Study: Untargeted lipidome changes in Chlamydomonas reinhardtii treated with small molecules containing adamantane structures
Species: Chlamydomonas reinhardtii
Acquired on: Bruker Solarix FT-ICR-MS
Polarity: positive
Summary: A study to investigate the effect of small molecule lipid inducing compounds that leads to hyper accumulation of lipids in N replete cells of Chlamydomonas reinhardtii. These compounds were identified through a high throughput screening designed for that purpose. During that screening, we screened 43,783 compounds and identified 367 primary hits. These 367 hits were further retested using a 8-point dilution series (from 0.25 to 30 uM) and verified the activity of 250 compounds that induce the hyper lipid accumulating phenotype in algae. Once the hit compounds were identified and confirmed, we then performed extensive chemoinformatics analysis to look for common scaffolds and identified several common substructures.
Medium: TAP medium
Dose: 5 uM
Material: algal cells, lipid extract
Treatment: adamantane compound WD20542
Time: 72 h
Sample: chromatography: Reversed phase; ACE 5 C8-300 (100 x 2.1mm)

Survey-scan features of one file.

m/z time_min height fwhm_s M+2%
838.548 23.16 3.4e7 11 16
748.535 23.16 2.2e7 11 -
750.573 23.17 4.0e7 11 12
732.561 23.17 2.9e7 11 13
838.469 23.17 1.8e7 8 17
838.414 23.17 1.5e7 11 14
903.539 23.17 1.1e7 19 -
838.509 23.18 1.9e7 9 -
958.617 23.18 1.6e7 12 19
958.520 23.18 1.0e7 10 -
750.523 23.21 3.6e7 13 14
732.511 23.21 1.6e7 9 14
750.547 23.22 4.1e7 13 -
750.462 23.22 1.9e7 16 14
375.264 23.22 9.0e6 15 -
732.457 23.22 8.8e6 17 13
732.539 23.23 2.1e7 7 -
776.584 23.25 1.4e7 17 -
776.558 23.27 1.3e7 11 15
776.522 23.27 8.8e6 11 -
770.530 23.40 1.7e7 5 -
754.499 23.43 2.7e7 5 -
577.478 23.45 8.0e6 11 11
770.497 23.46 2.0e7 7 15
754.434 23.46 1.9e7 17 14
577.497 23.46 1.0e7 6 -
377.251 23.46 8.7e6 14 -
854.554 23.47 5.4e7 13 14
854.521 23.47 3.7e7 9 15
770.561 23.47 3.6e7 13 14
1691.038 23.47 1.9e7 9 51
837.496 23.47 9.7e6 9 19
754.522 23.48 3.8e7 18 -
854.412 23.48 2.2e7 11 14
770.445 23.48 1.8e7 12 13
728.529 23.48 1.2e7 11 14
1690.912 23.48 1.1e7 8 -
427.249 23.48 9.8e6 11 -
385.257 23.48 8.3e6 11 -
755.550 23.49 2.3e7 16 -
837.528 23.49 1.5e7 13 13
1607.035 23.49 1.1e7 10 55
854.475 23.50 2.3e7 11 -
771.544 23.50 1.8e7 4 -
577.492 23.50 1.4e7 7 -
764.506 23.52 1.6e7 5 -
754.547 23.53 4.6e7 17 -
1600.999 23.53 2.7e7 9 47
871.518 23.53 2.1e7 8 22
577.509 23.53 1.3e7 14 -
885.499 23.53 1.1e7 7 -
871.403 23.54 1.6e7 10 19
575.477 23.54 1.1e7 9 -
871.470 23.56 2.4e7 10 20
764.529 23.56 2.0e7 10 13
1510.984 23.56 9.3e6 8 42
1645.998 23.57 1.0e7 10 -
1647.010 23.58 2.9e7 12 67
575.493 23.58 1.4e7 9 -
871.551 23.59 5.7e7 10 19
1639.972 23.59 4.2e7 9 -
1729.998 23.61 1.5e7 9 76
895.489 23.61 1.2e7 4 -
1641.872 23.64 1.4e7 8 -
893.521 23.68 1.5e8 37 33
467.278 23.69 2.4e7 15 -
934.528 23.70 8.7e7 13 15
467.297 23.70 1.6e7 13 -
934.620 23.71 1.3e8 13 16
934.452 23.71 5.0e7 15 18
750.574 23.71 1.7e7 29 -
467.317 23.71 8.0e6 13 -
1810.075 23.72 8.5e6 12 97
1615.969 23.74 9.3e6 12 78
896.525 23.76 1.8e7 37 7
892.513 23.77 1.2e7 28 -
885.531 23.79 3.3e7 16 20
917.556 23.79 1.3e7 25 21
1777.988 23.80 1.2e7 16 -
885.445 23.81 1.9e7 14 21
1779.993 23.81 1.2e7 15 -
766.545 23.81 1.1e7 12 -
1641.990 23.82 4.5e7 13 84
885.377 23.82 9.4e6 15 21
871.520 23.82 9.1e6 5 18
577.509 23.82 8.0e6 10 -
1646.069 23.83 1.8e7 15 -
766.522 23.83 1.1e7 10 -
885.490 23.83 1.1e7 10 27
917.463 23.83 8.3e6 29 -
446.747 23.84 1.8e7 35 -
752.589 23.84 1.7e7 15 12
1778.991 23.84 1.5e7 16 -
734.576 23.84 1.1e7 14 15
893.310 23.86 1.1e7 38 -
1087.536 23.87 9.5e6 42 -
752.564 23.88 1.1e7 17 -
1786.682 23.93 1.8e7 12 -
1788.693 23.93 1.2e7 24 23
893.432 23.94 9.6e7 36 32
